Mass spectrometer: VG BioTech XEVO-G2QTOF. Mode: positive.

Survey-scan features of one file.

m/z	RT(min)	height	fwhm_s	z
571.058	3.07	7.8e1	3	-
765.119	3.07	5.8e1	4	-
559.109	3.08	3.9e2	4	2
355.103	3.08	1.6e2	3	-
163.039	3.08	1.1e3	4	-
355.094	3.10	8.2e1	5	-
216.960	3.10	7.6e1	3	-
164.041	3.12	1.4e2	3	-
764.108	3.12	6.4e1	5	-
559.601	3.13	6.9e1	2	-
303.039	4.09	1.2e2	11	-
510.176	5.06	9.9e1	4	-
528.193	5.07	4.2e1	2	-
607.148	5.08	2.6e2	3	-
491.170	5.09	5.7e1	3	-
509.174	5.11	2.3e2	2	-
493.187	5.32	3.3e2	4	-
467.159	5.32	5.4e1	5	-
511.196	5.35	2.7e2	3	-
509.179	5.50	2.3e2	1	-
546.205	5.54	9.6e1	5	-
1139.379	5.88	2.9e2	4	-
1021.370	5.88	1.1e2	5	-
1137.370	5.89	8.9e2	4	-
511.196	5.89	3.5e2	3	-
1021.398	5.89	2.7e2	4	-
483.200	5.90	8.0e2	5	1
529.211	5.90	7.6e2	3	-
1138.396	5.90	2.5e2	3	-
511.206	5.90	1.1e2	5	-
1023.373	5.90	6.2e1	2	-
1039.427	5.90	5.3e1	4	-
512.207	5.92	4.6e1	5	-
491.176	6.03	1.5e2	3	-
493.187	6.63	4.9e2	4	1
224.162	10.98	1.2e2	6	-
147.931	11.08	1.5e2	9	-
224.164	11.96	1.2e2	10	-
224.169	12.05	1.1e2	5	-
224.167	12.36	1.4e2	6	-
124.111	12.36	4.3e1	7	-
97.970	13.03	6.1e1	12	-
141.960	13.15	1.1e2	7	-
113.965	13.19	2.2e1	6	-
